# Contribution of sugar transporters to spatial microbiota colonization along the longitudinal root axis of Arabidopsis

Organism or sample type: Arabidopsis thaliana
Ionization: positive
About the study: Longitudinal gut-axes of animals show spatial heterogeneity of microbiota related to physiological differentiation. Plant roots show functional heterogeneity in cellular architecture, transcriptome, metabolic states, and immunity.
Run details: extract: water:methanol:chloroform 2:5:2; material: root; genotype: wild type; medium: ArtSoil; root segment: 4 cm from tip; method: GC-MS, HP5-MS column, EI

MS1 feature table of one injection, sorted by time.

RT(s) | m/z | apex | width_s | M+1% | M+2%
506 | 133.050 | 1.1e4 | 1 | - | -
506 | 74.048 | 9.5e3 | 2 | - | -
506 | 262.149 | 7.2e3 | 2 | 28 | -
506 | 102.071 | 3.6e3 | 2 | - | -
507 | 130.059 | 7.2e3 | 1 | - | -
507 | 259.081 | 4.2e3 | 1 | - | -
509 | 283.043 | 1.1e4 | 1 | - | -
510 | 102.074 | 1.0e4 | 1 | - | -
510 | 232.155 | 4.0e3 | 2 | - | -
511 | 71.086 | 1.2e4 | 2 | - | -
511 | 85.101 | 8.0e3 | 1 | - | -
511 | 69.070 | 3.6e3 | 2 | - | -
512 | 293.144 | 2.7e4 | 1 | 32 | 14
512 | 133.261 | 2.0e4 | 1 | - | -
512 | 159.067 | 2.0e4 | 1 | 18 | -
512 | 130.073 | 1.3e4 | 1 | - | -
512 | 78.028 | 1.1e4 | 20 | - | -
512 | 128.066 | 7.4e3 | 1 | - | -
512 | 102.042 | 5.7e3 | 1 | - | -
512 | 88.034 | 3.4e3 | 1 | - | -
512 | 70.024 | 3.0e4 | 1 | - | -
512 | 145.051 | 2.9e4 | 1 | - | -
512 | 223.079 | 2.8e4 | 1 | - | -
512 | 239.069 | 2.8e4 | 1 | 19 | -
512 | 76.031 | 2.7e4 | 2 | - | -
512 | 181.958 | 2.6e4 | 1 | - | -
512 | 88.954 | 2.6e4 | 1 | - | -
512 | 195.999 | 2.6e4 | 1 | - | -
512 | 85.047 | 2.5e4 | 2 | 14 | -
512 | 175.061 | 2.5e4 | 1 | 18 | -
512 | 119.998 | 2.2e4 | 1 | - | -
512 | 113.032 | 2.2e4 | 1 | - | -
512 | 60.033 | 2.2e4 | 1 | - | -
512 | 229.034 | 2.1e4 | 1 | - | -
512 | 148.175 | 2.1e4 | 2 | - | -
512 | 177.987 | 2.1e4 | 1 | - | -
512 | 175.007 | 1.8e4 | 1 | - | -
512 | 116.064 | 1.8e4 | 1 | - | -
512 | 91.054 | 1.7e4 | 1 | - | -
512 | 175.982 | 1.6e4 | 1 | - | -
512 | 165.971 | 1.6e4 | 1 | - | -
512 | 305.213 | 1.5e4 | 1 | - | -
512 | 373.093 | 1.5e4 | 1 | 34 | 23
512 | 137.978 | 1.4e4 | 1 | - | -
512 | 287.041 | 1.3e4 | 2 | - | -
512 | 308.960 | 1.3e4 | 1 | - | -
512 | 154.990 | 1.3e4 | 1 | - | -
512 | 138.986 | 1.3e4 | 1 | - | -
512 | 66.022 | 1.2e4 | 2 | - | -
512 | 103.999 | 1.1e4 | 2 | - | -
512 | 100.994 | 1.0e4 | 2 | - | -
512 | 133.369 | 1.0e4 | 2 | - | -
512 | 121.985 | 1.0e4 | 1 | - | -
512 | 78.991 | 1.0e4 | 1 | - | -
512 | 174.090 | 8.7e3 | 1 | - | -
512 | 311.072 | 8.5e3 | 1 | - | -
512 | 387.145 | 8.4e3 | 1 | - | -
512 | 87.025 | 8.4e3 | 1 | - | -
512 | 237.054 | 7.8e3 | 2 | - | -
512 | 224.061 | 7.5e3 | 1 | - | -
512 | 198.976 | 7.5e3 | 2 | - | -
512 | 164.062 | 7.0e3 | 1 | - | -
512 | 263.135 | 6.2e3 | 1 | - | -
512 | 143.037 | 6.0e3 | 1 | - | -
512 | 62.012 | 5.5e3 | 1 | - | -
512 | 96.006 | 5.4e3 | 1 | - | -
512 | 162.054 | 5.0e3 | 1 | - | -
512 | 191.297 | 4.8e3 | 1 | - | -
512 | 111.978 | 4.6e3 | 1 | - | -
512 | 134.508 | 4.6e3 | 2 | - | -
512 | 83.032 | 4.6e3 | 1 | - | -
512 | 99.023 | 4.4e3 | 1 | - | -
512 | 388.146 | 3.9e3 | 1 | - | -
512 | 88.062 | 3.8e3 | 2 | - | -
512 | 359.047 | 3.6e3 | 2 | - | -
512 | 107.971 | 3.3e3 | 1 | - | -
512 | 87.063 | 2.5e4 | 1 | - | -
512 | 253.995 | 2.3e4 | 1 | - | -
512 | 103.972 | 1.8e4 | 2 | - | -
512 | 90.944 | 1.6e4 | 1 | - | -
512 | 160.990 | 1.6e4 | 2 | - | -
512 | 179.977 | 1.5e4 | 1 | - | -
512 | 137.977 | 1.4e4 | 2 | - | -
512 | 306.956 | 1.3e4 | 2 | - | -
512 | 251.987 | 1.2e4 | 1 | - | -
512 | 125.996 | 1.2e4 | 1 | - | -
512 | 163.972 | 1.2e4 | 1 | - | -
512 | 297.058 | 1.1e4 | 2 | - | -
512 | 238.979 | 1.1e4 | 1 | 26 | -
512 | 101.996 | 1.1e4 | 1 | - | -
512 | 108.958 | 7.8e3 | 1 | - | -
512 | 241.053 | 7.7e3 | 1 | - | -
512 | 63.002 | 7.4e3 | 1 | - | -
512 | 105.981 | 7.0e3 | 2 | - | -
512 | 158.977 | 6.3e3 | 1 | - | -
512 | 282.037 | 5.8e3 | 1 | - | -
512 | 154.010 | 5.6e3 | 1 | - | -
512 | 263.132 | 5.2e3 | 1 | - | -
512 | 314.645 | 4.6e3 | 1 | - | -
512 | 236.966 | 4.2e3 | 1 | - | -
512 | 321.808 | 4.2e3 | 1 | - | -
512 | 87.979 | 3.5e3 | 1 | - | -
512 | 96.998 | 3.5e3 | 1 | - | -
512 | 73.395 | 3.5e3 | 1 | - | -
512 | 240.990 | 3.3e3 | 1 | - | -
512 | 295.044 | 3.1e3 | 1 | - | -
512 | 184.039 | 3.0e3 | 5 | - | -
515 | 175.061 | 3.2e3 | 1 | 21 | -
516 | 71.086 | 3.5e3 | 2 | - | -
517 | 181.009 | 1.1e4 | 2 | 11 | 5
517 | 154.994 | 9.6e3 | 2 | 7 | -
517 | 162.999 | 4.7e3 | 2 | 11 | -
519 | 228.068 | 3.8e3 | 2 | - | -
520 | 183.048 | 3.3e3 | 2 | - | -
521 | 341.020 | 8.0e3 | 2 | - | -
521 | 429.090 | 4.1e3 | 2 | - | -
522 | 136.059 | 1.4e4 | 1 | 14 | 4
522 | 106.030 | 6.8e3 | 1 | - | -
522 | 180.049 | 2.1e4 | 1 | 15 | 4
522 | 78.030 | 1.4e4 | 6 | - | -
524 | 130.069 | 2.6e4 | 2 | - | -
524 | 219.111 | 1.8e4 | 1 | 26 | -
524 | 117.074 | 1.5e4 | 2 | - | -
524 | 218.104 | 1.4e4 | 1 | - | -
524 | 131.043 | 9.8e3 | 1 | - | -
524 | 146.099 | 7.4e3 | 2 | - | -
524 | 132.048 | 5.7e3 | 2 | - | -
524 | 100.057 | 4.0e3 | 1 | - | -
524 | 232.156 | 3.3e3 | 1 | - | -
524 | 87.051 | 3.2e3 | 2 | - | -
524 | 133.039 | 3.1e3 | 2 | - | -
526 | 102.074 | 8.4e3 | 1 | - | -
527 | 142.106 | 3.0e4 | 1 | 14 | 5
528 | 69.070 | 3.4e3 | 2 | - | -
531 | 110.021 | 3.1e3 | 2 | - | -
533 | 86.043 | 2.2e4 | 2 | 10 | -
533 | 276.127 | 1.3e4 | 1 | - | -
533 | 100.058 | 1.1e4 | 1 | - | -
533 | 133.049 | 9.0e3 | 2 | - | -
533 | 277.129 | 4.1e3 | 1 | - | -
534 | 246.117 | 3.1e3 | 2 | - | -
534 | 69.070 | 3.3e3 | 2 | - | -
534 | 75.105 | 5.1e3 | 49 | - | -
534 | 150.055 | 3.7e3 | 1 | - | -
534 | 247.083 | 2.1e4 | 1 | - | -
534 | 172.056 | 9.8e3 | 1 | - | -
534 | 129.037 | 8.1e3 | 1 | - | -
534 | 61.012 | 4.1e3 | 3 | - | -
534 | 173.062 | 3.9e3 | 2 | - | -
538 | 236.956 | 4.1e3 | 2 | - | -
538 | 308.965 | 4.1e3 | 2 | 27 | -
538 | 207.033 | 2.6e4 | 2 | 21 | 15
538 | 310.972 | 1.7e4 | 2 | 31 | 19
538 | 433.087 | 1.7e4 | 1 | 22 | 10
538 | 345.016 | 1.6e4 | 2 | 23 | -
538 | 191.002 | 1.4e4 | 2 | - | -
538 | 250.973 | 1.2e4 | 2 | - | -
538 | 413.060 | 1.1e4 | 2 | 41 | 35
538 | 267.001 | 1.0e4 | 2 | 28 | 22
538 | 294.942 | 9.6e3 | 2 | 31 | -
538 | 248.990 | 9.2e3 | 2 | - | -
538 | 131.036 | 9.1e3 | 3 | - | -
538 | 359.030 | 7.1e3 | 2 | 34 | 23
538 | 133.046 | 6.7e3 | 2 | - | -
538 | 397.027 | 5.6e3 | 1 | 42 | -
538 | 117.022 | 5.2e3 | 2 | - | -
538 | 323.008 | 5.1e3 | 2 | 36 | -
538 | 328.985 | 4.9e3 | 1 | 21 | 8
538 | 380.997 | 4.0e3 | 2 | - | -
538 | 205.018 | 3.6e3 | 1 | 23 | -
538 | 399.037 | 3.5e3 | 2 | 35 | 26
538 | 265.007 | 3.5e3 | 2 | - | -
538 | 281.052 | 3.1e3 | 2 | 27 | -
538 | 222.938 | 4.7e3 | 2 | - | -
538 | 339.013 | 3.7e3 | 1 | 33 | -
538 | 249.990 | 3.0e3 | 2 | - | -
540 | 85.101 | 4.4e3 | 2 | - | -
540 | 63.007 | 4.3e3 | 2 | - | -
541 | 281.130 | 2.5e4 | 1 | 19 | 6
541 | 134.044 | 2.3e4 | 2 | 11 | -
541 | 184.041 | 2.1e4 | 1 | 12 | 5
541 | 112.055 | 1.7e4 | 2 | 12 | -
541 | 224.108 | 1.4e4 | 1 | - | -
541 | 90.035 | 1.2e4 | 1 | - | -
541 | 110.022 | 1.1e4 | 1 | 5 | -
541 | 267.114 | 9.4e3 | 1 | 22 | -
541 | 60.026 | 8.0e3 | 1 | - | -
541 | 71.086 | 7.3e3 | 2 | - | -
541 | 108.026 | 6.6e3 | 2 | 11 | -
541 | 132.063 | 6.2e3 | 1 | - | -
541 | 130.068 | 4.2e3 | 14 | - | -
541 | 223.101 | 4.2e3 | 2 | - | -
541 | 185.110 | 3.9e3 | 2 | - | -
541 | 69.069 | 3.3e3 | 3 | - | -
541 | 83.072 | 3.2e3 | 1 | - | -
541 | 150.054 | 3.0e3 | 1 | - | -
541 | 204.101 | 3.0e3 | 1 | 21 | -
541 | 120.062 | 3.0e3 | 1 | - | -
542 | 180.049 | 3.8e3 | 2 | - | -
548 | 100.058 | 6.0e3 | 1 | - | -
548 | 186.056 | 5.1e3 | 1 | 18 | -
548 | 202.073 | 4.8e3 | 1 | - | -
549 | 227.083 | 2.3e4 | 1 | 12 | -
549 | 133.047 | 7.9e3 | 2 | - | -
549 | 117.037 | 7.4e3 | 1 | - | -
549 | 102.050 | 5.3e3 | 1 | - | -
550 | 205.108 | 8.7e3 | 1 | - | -
550 | 133.014 | 7.6e3 | 2 | - | -
550 | 307.122 | 7.0e3 | 1 | 25 | 10
550 | 103.056 | 5.9e3 | 1 | - | -
550 | 217.072 | 3.3e3 | 1 | - | -
551 | 341.019 | 4.8e3 | 2 | - | -
552 | 184.041 | 2.1e4 | 1 | 11 | 6
552 | 134.044 | 1.4e4 | 2 | 11 | 5
552 | 285.107 | 8.1e3 | 1 | 18 | 11
552 | 86.042 | 3.5e3 | 2 | - | -
552 | 174.113 | 4.1e3 | 1 | 18 | -
553 | 99.027 | 6.5e3 | 1 | - | -
554 | 241.083 | 1.1e4 | 1 | - | -
554 | 255.098 | 6.6e3 | 1 | - | -
554 | 256.105 | 5.1e3 | 2 | 24 | -
555 | 143.054 | 4.7e3 | 1 | - | -
556 | 341.019 | 3.7e3 | 2 | - | -
560 | 221.086 | 1.9e4 | 1 | 21 | 12
560 | 281.052 | 9.8e3 | 1 | 29 | 18
560 | 267.001 | 9.3e3 | 1 | 27 | 19
560 | 443.142 | 8.7e3 | 1 | - | -
560 | 355.071 | 8.4e3 | 1 | 35 | 24
560 | 444.143 | 4.2e3 | 1 | - | -
560 | 356.072 | 3.3e3 | 2 | - | -
560 | 445.142 | 3.2e3 | 1 | 34 | -
563 | 129.038 | 1.7e4 | 2 | - | -
563 | 131.051 | 1.3e4 | 1 | - | -
563 | 74.048 | 5.0e3 | 2 | - | -
563 | 61.012 | 4.4e3 | 2 | - | -
563 | 132.059 | 4.2e3 | 2 | - | -
563 | 82.078 | 3.4e3 | 2 | - | -
563 | 129.128 | 2.3e4 | 2 | 12 | -
563 | 111.118 | 2.0e4 | 2 | 9 | -
563 | 72.057 | 1.8e4 | 2 | - | -
563 | 71.050 | 1.0e4 | 1 | - | -
563 | 83.086 | 9.8e3 | 2 | - | -
563 | 81.071 | 8.8e3 | 1 | - | -
563 | 95.086 | 8.0e3 | 1 | - | -
563 | 67.055 | 7.6e3 | 2 | - | -
563 | 113.097 | 6.0e3 | 1 | - | -
563 | 110.108 | 5.3e3 | 2 | - | -
563 | 84.093 | 5.2e3 | 1 | - | -
563 | 85.101 | 3.9e3 | 1 | - | -
563 | 96.093 | 3.3e3 | 1 | - | -
563 | 130.068 | 3.3e3 | 13 | - | -
563 | 109.102 | 2.5e4 | 2 | - | -
563 | 71.084 | 6.0e3 | 2 | - | -
565 | 87.045 | 3.6e3 | 2 | - | -
565 | 343.022 | 3.3e3 | 1 | 27 | 14
566 | 207.034 | 1.0e4 | 2 | 25 | 17
569 | 189.089 | 2.0e4 | 1 | - | -
569 | 131.036 | 1.4e4 | 2 | - | -
569 | 133.042 | 1.2e4 | 2 | - | -
569 | 132.032 | 9.2e3 | 2 | - | -
569 | 117.043 | 8.7e3 | 2 | - | -
569 | 221.095 | 5.6e3 | 1 | - | -
569 | 61.012 | 4.2e3 | 2 | - | -
569 | 86.043 | 4.1e3 | 2 | - | -
569 | 88.058 | 3.8e3 | 1 | - | -
569 | 217.088 | 3.8e3 | 1 | - | -
569 | 72.039 | 3.7e3 | 2 | - | -
569 | 146.076 | 3.3e3 | 2 | - | -
569 | 103.056 | 3.3e3 | 2 | - | -
569 | 306.139 | 2.0e4 | 1 | 24 | 13
569 | 149.056 | 1.7e4 | 2 | - | -
569 | 132.084 | 1.7e4 | 1 | - | -
569 | 216.088 | 1.4e4 | 1 | - | -
569 | 114.074 | 1.1e4 | 1 | - | -
569 | 190.089 | 8.8e3 | 1 | - | -
569 | 100.022 | 8.2e3 | 1 | - | -
569 | 163.097 | 6.6e3 | 1 | - | -
569 | 103.020 | 4.9e3 | 1 | - | -
569 | 144.050 | 4.9e3 | 1 | 19 | -
569 | 174.065 | 3.2e3 | 2 | - | -
569 | 191.090 | 3.1e3 | 1 | - | -
571 | 230.141 | 4.1e3 | 2 | - | -
571 | 84.082 | 3.6e3 | 1 | - | -
571 | 221.086 | 4.2e3 | 1 | - | -
575 | 141.085 | 2.1e4 | 1 | 16 | 6
581 | 240.088 | 3.0e3 | 1 | - | -
581 | 143.089 | 4.9e3 | 2 | - | -
581 | 234.117 | 4.3e3 | 2 | 23 | -
581 | 267.002 | 3.6e3 | 2 | 25 | -
581 | 443.143 | 3.0e3 | 2 | 40 | 32
582 | 117.074 | 1.3e4 | 1 | - | -
582 | 306.152 | 1.1e4 | 1 | 30 | 14
582 | 221.086 | 1.1e4 | 2 | 25 | 14
582 | 281.052 | 5.3e3 | 2 | 29 | 20
582 | 116.065 | 3.6e3 | 2 | - | -
582 | 355.072 | 3.5e3 | 2 | 33 | -
582 | 233.140 | 3.3e3 | 1 | - | -
586 | 150.052 | 3.1e3 | 2 | - | -
586 | 204.092 | 7.9e3 | 1 | - | -
586 | 114.074 | 7.7e3 | 1 | - | -
586 | 72.040 | 5.8e3 | 2 | - | -
586 | 146.095 | 4.5e3 | 2 | - | -
586 | 61.013 | 4.4e3 | 2 | - | -
586 | 115.048 | 4.1e3 | 2 | - | -
586 | 60.029 | 4.0e3 | 2 | - | -
586 | 160.070 | 3.7e3 | 2 | - | -
586 | 172.097 | 3.5e3 | 2 | - | -
586 | 205.089 | 3.1e3 | 2 | - | -
586 | 174.081 | 3.1e3 | 1 | - | -
587 | 202.109 | 3.0e4 | 1 | - | -
587 | 293.156 | 2.9e4 | 1 | 32 | 8
587 | 129.065 | 2.8e4 | 1 | - | -
587 | 221.109 | 2.3e4 | 1 | - | -
587 | 130.069 | 2.3e4 | 2 | - | -
587 | 86.043 | 2.2e4 | 1 | - | -
587 | 203.090 | 2.2e4 | 1 | - | -
587 | 131.047 | 2.0e4 | 1 | - | -
587 | 320.155 | 2.0e4 | 1 | 30 | 14
587 | 149.055 | 1.8e4 | 2 | - | -
587 | 132.036 | 1.6e4 | 1 | - | -
587 | 133.043 | 1.6e4 | 2 | - | -
587 | 230.104 | 8.9e3 | 1 | - | -
587 | 159.089 | 6.0e3 | 1 | - | -
587 | 191.093 | 5.5e3 | 1 | 19 | -
587 | 87.058 | 5.2e3 | 2 | - | -
587 | 134.045 | 5.2e3 | 6 | - | -
587 | 158.073 | 3.6e3 | 1 | - | -
587 | 163.097 | 3.6e3 | 2 | - | -
587 | 222.107 | 3.5e3 | 1 | - | -
587 | 186.107 | 3.1e3 | 2 | - | -
587 | 231.099 | 3.1e3 | 1 | - | -
587 | 112.059 | 3.1e3 | 1 | - | -
587 | 115.003 | 3.0e3 | 2 | - | -
587 | 85.102 | 6.6e3 | 2 | - | -
587 | 71.086 | 1.0e4 | 2 | 11 | -
588 | 142.104 | 4.5e3 | 2 | - | -
590 | 174.095 | 3.8e3 | 2 | 20 | -
592 | 155.090 | 4.6e3 | 1 | - | -
592 | 261.098 | 4.2e3 | 2 | 25 | 15
592 | 133.048 | 4.1e3 | 1 | - | -
592 | 170.112 | 3.0e3 | 1 | - | -
592 | 149.055 | 1.6e4 | 2 | - | -
592 | 443.142 | 1.3e4 | 2 | 46 | 29
592 | 157.105 | 1.1e4 | 1 | - | -
592 | 131.037 | 7.1e3 | 7 | - | -
592 | 268.000 | 6.3e3 | 1 | - | -
592 | 129.072 | 5.1e3 | 2 | - | -
592 | 130.072 | 3.6e3 | 2 | - | -
592 | 339.039 | 3.3e3 | 2 | 32 | 44
593 | 267.000 | 2.6e4 | 1 | - | -
593 | 355.071 | 2.0e4 | 2 | 36 | 22
593 | 268.996 | 5.1e3 | 1 | 20 | -
593 | 207.035 | 4.4e3 | 2 | 21 | -
593 | 103.057 | 3.3e3 | 2 | - | -
597 | 154.105 | 3.9e3 | 1 | - | -
601 | 219.124 | 3.2e3 | 2 | - | -
601 | 103.058 | 5.1e3 | 2 | - | -
603 | 117.072 | 3.6e3 | 2 | - | -
603 | 235.100 | 8.6e3 | 2 | - | -
603 | 236.107 | 7.5e3 | 2 | 19 | -
603 | 136.039 | 4.0e3 | 2 | - | -
603 | 184.041 | 3.3e3 | 2 | - | -
605 | 373.091 | 1.5e4 | 2 | 31 | 18
605 | 61.011 | 4.7e3 | 3 | 7 | -
605 | 74.047 | 7.1e3 | 2 | - | -
606 | 130.033 | 2.2e4 | 2 | - | -
606 | 116.089 | 1.6e4 | 2 | - | -
606 | 117.038 | 9.3e3 | 2 | 14 | -
606 | 245.068 | 6.6e3 | 2 | 23 | -
606 | 234.099 | 4.8e3 | 2 | - | -
606 | 100.058 | 3.4e3 | 2 | - | -
609 | 228.067 | 1.2e4 | 2 | 17 | 7
609 | 211.002 | 3.7e3 | 2 | - | -
609 | 110.022 | 3.5e3 | 2 | 8 | -
609 | 184.041 | 3.3e3 | 2 | 21 | -
609 | 217.109 | 3.3e3 | 2 | - | -
610 | 248.133 | 8.8e3 | 2 | 26 | 14
610 | 174.114 | 6.7e3 | 1 | 21 | 9
616 | 69.030 | 3.1e3 | 1 | - | -
616 | 218.139 | 3.2e3 | 1 | 24 | -
618 | 257.105 | 3.1e3 | 2 | 19 | 13
620 | 243.088 | 1.5e4 | 2 | 23 | 11
623 | 117.037 | 8.4e3 | 2 | - | -
624 | 229.163 | 5.4e3 | 2 | - | -
624 | 131.041 | 3.7e3 | 1 | - | -
628 | 252.064 | 4.8e3 | 2 | - | -
632 | 142.069 | 3.5e3 | 2 | - | -
633 | 131.036 | 4.9e3 | 20 | - | -
634 | 281.051 | 4.5e3 | 3 | - | -
635 | 255.086 | 6.5e3 | 2 | - | -
636 | 71.073 | 2.0e4 | 1 | - | -
636 | 72.081 | 1.5e4 | 1 | - | -
636 | 207.033 | 3.4e3 | 39 | - | -
639 | 139.069 | 6.8e3 | 1 | 12 | -
640 | 179.064 | 3.5e3 | 2 | - | -
640 | 211.001 | 3.2e3 | 2 | - | -
646 | 384.983 | 2.0e4 | 2 | 33 | 21
646 | 207.033 | 1.6e4 | 2 | 18 | 17
646 | 265.019 | 1.5e4 | 2 | 27 | 40
646 | 248.989 | 1.2e4 | 2 | - | -
